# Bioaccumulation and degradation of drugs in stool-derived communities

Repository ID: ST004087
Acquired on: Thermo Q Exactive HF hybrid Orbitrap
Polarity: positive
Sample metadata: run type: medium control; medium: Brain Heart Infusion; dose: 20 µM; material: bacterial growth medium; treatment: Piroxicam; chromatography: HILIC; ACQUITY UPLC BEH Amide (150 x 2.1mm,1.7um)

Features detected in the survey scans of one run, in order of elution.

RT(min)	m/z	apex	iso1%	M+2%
2.62	387.2715	2.2e6	15	-
2.62	258.1449	2.2e6	-	-
2.62	447.2448	8.9e5	-	-
2.62	632.3223	8.6e5	-	-
2.62	477.2192	8.4e5	-	-
2.62	355.1977	8.4e5	-	-
2.62	366.1777	8.0e5	-	-
2.62	391.1827	7.6e5	-	-
2.62	521.2823	7.5e5	-	-
2.62	65.2854	7.4e5	-	-
2.62	314.1348	6.8e5	-	-
2.62	568.2725	6.3e5	-	-
2.62	112.0998	6.3e5	-	-
2.62	446.2614	5.7e5	-	-
2.62	65.2865	5.5e5	-	-
2.62	513.3031	5.4e5	-	-
2.62	272.1244	3.9e5	-	-
2.62	262.1419	3.3e5	-	-
2.63	169.0972	4.0e6	10	-
2.63	247.1402	2.2e6	-	-
2.63	407.2288	1.8e6	19	-
2.63	763.9141	1.5e6	59	-
2.63	336.1588	1.2e6	-	-
2.63	506.2986	1.2e6	-	-
2.63	285.1445	1.0e6	-	-
2.63	152.0706	8.9e5	-	-
2.63	409.1820	7.4e5	-	-
2.63	413.2392	7.3e5	-	-
2.63	256.1293	6.9e5	-	-
2.63	520.2979	6.6e5	-	-
2.63	776.4247	5.4e5	76	-
2.63	576.2681	4.6e5	-	-
2.63	821.3864	4.4e5	-	-
2.63	360.1401	3.7e5	-	-
2.63	663.3825	3.6e5	-	-
2.63	303.1453	4.5e6	24	-
2.63	856.4414	4.4e6	46	15
2.63	277.0854	3.9e6	-	-
2.63	578.2854	2.7e6	29	-
2.63	400.2190	1.2e6	-	-
2.63	761.4366	1.1e6	102	-
2.63	408.1980	8.6e5	-	-
2.63	265.1218	7.6e5	-	-
2.63	321.1852	7.4e5	-	-
2.63	878.4241	7.2e5	-	-
2.63	342.1553	7.1e5	-	-
2.63	403.2189	7.1e5	-	-
2.63	329.1457	6.7e5	-	-
2.63	280.1297	5.9e5	-	-
2.63	484.3248	5.8e5	-	-
2.63	228.0980	5.3e5	-	-
2.63	600.2667	5.3e5	-	-
2.63	534.2594	5.1e5	-	-
2.63	331.1612	5.1e5	-	-
2.63	435.2717	5.0e5	-	-
2.63	376.1540	4.9e5	-	-
2.63	352.1511	4.6e5	-	-
2.63	848.9299	4.4e5	-	-
2.63	382.2450	4.4e5	-	-
2.63	171.1129	4.1e5	-	-
2.63	444.2090	4.0e5	-	-
2.63	356.1931	3.7e5	-	-
2.63	367.1710	3.5e5	-	-
2.63	464.2715	3.4e5	-	-
2.64	276.1555	4.0e6	15	-
2.64	504.2463	1.9e6	31	-
2.64	436.2166	1.8e6	-	-
2.64	280.0905	1.3e6	-	-
2.64	239.1504	1.2e6	-	-
2.64	393.2497	8.6e5	-	-
2.64	171.0765	8.5e5	-	-
2.64	147.0765	7.1e5	-	-
2.64	476.2355	6.8e5	-	-
2.64	341.1822	6.8e5	-	-
2.64	517.2622	6.4e5	-	-
2.64	535.2520	5.9e5	-	-
2.64	626.8696	5.6e5	-	-
2.64	204.0869	4.9e5	-	-
2.64	712.3070	4.7e5	-	-
2.64	145.0972	4.7e5	-	-
2.64	465.2021	4.6e5	-	-
2.64	556.3094	4.3e5	-	-
2.64	385.0736	3.9e5	-	-
2.64	355.1614	3.8e5	-	-
2.64	74.9282	3.8e5	-	-
2.65	237.0904	3.6e6	-	-
2.65	337.6793	1.9e6	29	-
2.65	447.2276	1.1e6	-	-
2.65	104.5818	9.2e5	-	-
2.65	259.1289	8.4e5	-	-
2.65	433.1936	7.0e5	-	-
2.65	340.1985	6.0e5	-	-
2.65	466.2067	5.0e5	-	-
2.65	687.4037	4.6e5	-	-
2.65	320.1242	4.5e5	-	-
2.65	239.1027	3.8e6	17	-
2.65	130.0864	3.0e6	-	-
2.65	158.0813	1.8e6	-	-
2.65	347.1563	1.8e6	-	-
2.65	528.2666	1.6e6	35	-
2.65	391.2304	1.4e6	-	-
2.65	84.0812	1.4e6	-	-
2.65	194.1653	1.1e6	-	-
2.65	198.0739	1.0e6	-	-
2.65	216.0979	8.8e5	-	-
2.65	445.2294	7.6e5	-	-
2.65	74.9268	7.6e5	-	-
2.65	300.1667	6.5e5	-	-
2.65	547.2512	5.9e5	-	-
2.65	65.0394	5.8e5	-	-
2.65	519.3140	5.6e5	-	-
2.65	400.1980	5.4e5	-	-
2.65	272.1719	5.2e5	-	-
2.65	177.0886	5.1e5	-	-
2.65	234.1450	5.0e5	-	-
2.65	114.1028	4.8e5	-	-
2.65	65.0405	4.2e5	-	-
2.65	107.0610	4.1e5	-	-
2.65	507.2124	3.7e5	-	-
2.65	308.1607	3.7e5	-	-
2.65	168.5851	3.6e5	-	-
2.65	513.3400	3.5e5	-	-
2.65	126.0915	3.3e5	-	-
2.66	331.1978	4.5e6	16	-
2.66	440.2506	4.3e6	23	-
2.66	112.0760	2.6e6	-	-
2.66	133.0740	2.0e6	-	-
2.66	263.1465	1.3e6	-	-
2.66	374.1382	1.1e6	-	-
2.66	350.1384	1.1e6	-	-
2.66	254.1864	9.8e5	-	-
2.66	164.0919	9.2e5	-	-
2.66	114.0664	7.8e5	-	-
2.66	318.1301	6.8e5	-	-
2.66	215.1026	6.4e5	-	-
2.66	402.2352	6.2e5	-	-
2.66	227.1013	6.0e5	-	-
2.66	265.0585	5.9e5	-	-
2.66	852.4968	5.5e5	-	-
2.66	315.1554	5.4e5	-	-
2.66	773.4301	5.3e5	-	-
2.66	350.1745	4.6e5	-	-
2.66	402.2906	4.5e5	-	-
2.66	500.2716	4.5e5	-	-
2.66	159.1129	4.3e5	-	-
2.67	198.0874	4.1e6	-	-
2.67	264.1014	2.0e6	-	-
2.67	458.2612	1.4e6	-	-
2.67	91.0524	1.3e6	-	-
2.67	310.1674	1.2e6	-	-
2.67	266.1865	9.9e5	-	-
2.67	131.0817	9.2e5	-	-
2.67	475.2534	8.5e5	-	-
2.67	575.3050	7.6e5	-	-
2.67	531.2774	7.5e5	-	-
2.67	342.2139	6.9e5	-	-
2.67	433.2294	6.6e5	-	-
2.67	474.2562	6.6e5	-	-
2.67	571.3095	5.9e5	-	-
2.67	254.1114	5.3e5	-	-
2.67	540.2304	4.6e5	-	-
2.67	478.2509	4.2e5	-	-
2.67	472.3247	3.9e5	-	-
2.67	157.0974	3.9e5	-	-
2.67	255.1454	3.8e5	-	-
2.67	61.7816	3.8e5	-	-
2.67	69.8116	3.7e5	-	-
2.67	61.7825	3.6e5	-	-
2.67	359.2655	4.1e6	19	-
2.67	527.2468	2.9e6	16	-
2.67	281.1134	2.7e6	15	-
2.67	279.1011	2.6e6	-	-
2.67	619.3276	2.1e6	38	-
2.67	401.2032	1.9e6	-	-
2.67	465.2825	1.7e6	33	-
2.67	366.1640	1.6e6	-	-
2.67	488.2717	1.1e6	-	-
2.67	201.1235	9.7e5	-	-
2.67	590.3029	7.3e5	-	-
2.67	423.2355	6.1e5	-	-
2.67	110.0603	4.9e5	-	-
2.67	129.0548	4.4e5	-	-
2.67	517.2980	4.2e5	-	-
2.67	308.1273	4.2e5	-	-
2.67	691.3791	3.5e5	-	-
2.68	373.2811	3.5e6	15	-
2.68	157.0609	1.9e6	-	-
2.68	562.2541	1.8e6	36	-
2.68	262.1288	1.7e6	-	-
2.68	230.1139	1.5e6	-	-
2.68	325.1491	9.5e5	-	-
2.68	314.1712	9.5e5	-	-
2.68	195.1129	9.1e5	-	-
2.68	340.1495	8.2e5	-	-
2.68	589.3190	8.1e5	-	-
2.68	388.2076	7.6e5	-	-
2.68	412.1830	6.2e5	-	-
2.68	407.2656	5.8e5	-	-
2.68	275.1240	5.4e5	-	-
2.68	266.1601	5.3e5	-	-
2.68	86.0444	5.1e5	-	-
2.68	464.2148	5.1e5	-	-
2.68	767.3585	4.9e5	-	-
2.68	444.3182	4.8e5	-	-
2.68	498.3403	4.0e5	-	-
2.68	465.2190	3.6e5	-	-
2.68	394.1822	3.4e5	-	-
2.68	300.1557	3.2e5	-	-
2.69	233.1498	2.2e6	-	-
2.69	277.1396	1.9e6	-	-
2.69	268.1270	1.6e6	-	-
2.69	388.1353	1.4e6	-	-
2.69	546.2768	1.3e6	32	-
2.69	133.0609	1.1e6	-	-
2.69	276.1379	1.1e6	-	-
2.69	382.2448	8.3e5	-	-
2.69	499.2879	8.0e5	-	-
2.69	491.2832	6.4e5	-	-
2.69	339.1652	5.6e5	-	-
2.69	459.2450	5.5e5	-	-
2.69	61.5356	5.5e5	-	-
2.69	385.2082	5.3e5	-	-
2.69	857.4259	5.2e5	-	-
2.69	242.1136	4.6e5	-	-
2.69	316.1772	4.3e5	-	-
2.69	61.5365	4.0e5	-	-
2.69	559.3088	3.8e5	-	-
2.69	437.2033	4.4e6	21	-
2.69	290.1712	3.9e6	16	-
2.69	528.2305	2.8e6	21	-
2.69	423.1981	2.2e6	-	-
2.69	280.2022	2.1e6	-	-
2.69	374.2035	1.7e6	-	-
2.69	271.1290	1.5e6	-	-
2.69	527.2823	1.1e6	-	-
2.69	472.2400	1.0e6	-	-
2.69	415.2190	8.2e5	-	-
2.69	425.2508	6.9e5	-	-
2.69	485.2720	4.5e5	-	-
2.69	174.0875	4.3e5	-	-
2.69	519.2547	4.3e5	-	-
2.69	210.0433	4.1e5	-	-
2.69	367.1977	4.0e5	-	-
2.69	337.1997	4.0e5	-	-
2.69	615.3326	3.7e5	-	-
2.69	329.1935	3.6e5	-	-
2.70	83.0608	2.7e6	-	-
2.70	375.1877	2.0e6	-	-
2.70	67.2895	8.4e5	-	-
2.70	530.2955	8.1e5	-	-
2.70	508.2391	8.1e5	44	-
2.70	270.1582	7.7e5	-	-
2.70	363.1514	7.7e5	-	-
2.70	206.1024	7.3e5	-	-
2.70	244.1657	7.1e5	-	-
2.70	565.2621	7.1e5	-	-
2.70	492.2668	6.9e5	-	-
2.70	462.2561	6.6e5	-	-
2.70	67.2906	6.3e5	-	-
2.70	391.2195	6.0e5	-	-
2.70	199.1079	6.0e5	-	-
2.70	460.2403	5.7e5	-	-
2.70	273.1446	4.9e5	-	-
2.70	148.0605	4.8e5	-	-
2.70	411.2237	3.8e5	-	-
2.70	330.1663	3.5e5	-	-
2.70	315.1664	3.7e6	12	-
2.70	755.3936	3.2e6	48	-
2.70	214.1187	2.0e6	-	-
2.70	278.1167	1.7e6	-	-
2.70	362.1923	1.6e6	-	-
2.70	84.0448	1.5e6	-	-
2.70	121.0627	1.2e6	-	-
2.70	418.2298	8.5e5	-	-
2.70	419.2139	7.8e5	-	-
2.70	212.1032	7.5e5	-	-
2.70	665.3138	7.4e5	-	-
2.70	671.3510	6.0e5	-	-
2.70	360.1877	5.6e5	-	-
2.70	448.2408	5.4e5	-	-
2.70	319.1500	5.1e5	-	-
2.70	372.1879	4.5e5	-	-
2.70	577.3349	4.4e5	-	-
2.70	503.2822	4.3e5	-	-
2.70	443.2254	4.2e5	-	-
2.70	563.3031	4.0e5	-	-
2.70	98.0604	3.7e5	-	-
2.71	466.2275	4.0e6	19	-
2.71	311.1239	1.9e6	-	-
2.71	333.1768	1.5e6	-	-
2.71	635.2838	1.3e6	-	-
2.71	513.3396	1.2e6	-	-
2.71	288.1555	1.2e6	-	-
2.71	373.2560	1.1e6	-	-
2.71	545.2358	1.1e6	-	-
2.71	646.3406	9.5e5	-	-
2.71	879.4573	8.7e5	-	-
2.71	529.2981	8.2e5	-	-
2.71	377.2034	8.0e5	-	-
2.71	296.1242	7.7e5	-	-
2.71	892.9464	6.4e5	-	-
2.71	419.2430	6.0e5	-	-
2.71	432.2458	5.6e5	-	-
2.71	606.2980	5.4e5	-	-
2.71	125.0711	5.2e5	-	-
2.71	393.1783	5.1e5	-	-
2.71	382.1612	4.4e5	-	-
2.71	504.2659	4.1e5	-	-
2.71	399.2238	3.9e5	-	-
2.71	143.0816	3.9e5	-	-
2.71	443.7556	3.8e5	-	-
2.71	336.1583	3.5e5	-	-
2.71	278.1239	3.4e5	-	-
2.71	337.1498	3.4e5	-	-
2.71	259.1407	3.3e5	-	-
2.71	586.3200	3.2e5	-	-
2.72	348.1768	3.6e6	21	-
2.72	184.0717	2.9e6	-	-
2.72	456.3183	2.1e6	24	-
2.72	381.1873	1.3e6	-	-
2.72	337.1609	1.3e6	-	-
2.72	359.1926	1.2e6	-	-
2.72	158.1176	8.7e5	-	-
2.72	506.2338	8.1e5	-	-
2.72	421.2557	7.6e5	-	-
2.72	297.1081	7.2e5	-	-
2.72	272.1241	5.9e5	-	-
2.72	260.1243	5.8e5	-	-
2.72	369.1760	4.5e5	-	-
2.72	482.2013	3.6e5	-	-
2.72	304.1505	3.9e6	13	-
2.72	571.3089	1.9e6	39	-
2.72	134.0813	1.7e6	-	-
2.72	95.0607	1.5e6	-	-
2.72	422.2135	1.5e6	-	-
2.72	868.4047	1.1e6	36	-
2.72	152.0569	9.2e5	-	-
2.72	409.2195	7.9e5	-	-
2.72	327.1665	7.8e5	-	-
2.72	282.1814	6.6e5	-	-
2.72	609.2285	5.7e5	-	-
2.72	413.2031	5.7e5	-	-
2.72	423.2607	5.5e5	-	-
2.72	274.1518	5.1e5	-	-
2.72	188.0918	5.0e5	-	-
2.72	354.2137	4.7e5	-	-
2.72	438.2354	4.3e5	-	-
2.72	414.1986	3.6e5	-	-
2.73	430.2298	4.3e6	21	-
2.73	390.1871	3.6e6	18	-
2.73	244.6471	2.4e6	38	-
2.73	528.2665	2.3e6	31	-
2.73	301.1507	2.1e6	-	-
2.73	662.3258	1.8e6	33	-
2.73	450.2559	1.6e6	-	-
2.73	488.2879	1.6e6	34	-
2.73	559.3272	1.2e6	36	-
2.73	162.0762	1.2e6	-	-
2.73	516.2668	1.1e6	-	-
2.73	284.1969	9.5e5	-	-
2.73	471.2565	8.0e5	-	-
2.73	835.4185	7.2e5	-	-
2.73	193.1317	6.5e5	-	-
2.73	387.1510	5.8e5	-	-
2.73	224.1129	4.9e5	-	-
2.73	239.1139	4.9e5	-	-
2.73	472.2043	4.2e5	-	-
2.73	321.1853	3.9e5	-	-
2.74	357.1770	3.6e6	16	-
2.74	91.5522	2.3e6	-	-
2.74	212.1758	1.7e6	-	-
2.74	91.5540	1.6e6	-	-
2.74	251.1504	1.4e6	-	-
2.74	458.2248	1.1e6	-	-
2.74	430.3025	7.6e5	-	-
2.74	338.1354	7.1e5	-	-
2.74	354.0788	5.9e5	-	-
2.74	388.1955	4.8e5	-	-
2.74	182.9852	4.6e5	-	-
2.74	269.1244	4.6e5	-	-
2.74	234.1239	4.5e5	-	-
2.74	91.8030	3.9e5	-	-
2.74	374.1829	3.7e5	-	-
2.74	352.1983	3.2e5	-	-
2.74	520.2883	3.2e5	-	-
2.74	310.1400	3.5e6	-	-
2.74	110.0716	2.2e6	-	-
2.74	120.0810	2.0e6	-	-
2.74	157.0973	1.7e6	-	-
2.74	129.1024	1.7e6	-	-
2.74	416.2867	1.5e6	19	-
2.74	478.2303	1.4e6	23	-
2.74	275.1352	1.2e6	-	-
2.74	316.1506	1.2e6	-	-
2.74	393.2497	9.9e5	-	-
2.74	218.1137	9.3e5	-	-
2.74	474.3290	8.9e5	-	-
2.74	386.2037	8.8e5	-	-
2.74	284.1219	8.5e5	-	-
2.74	64.7019	8.3e5	-	-
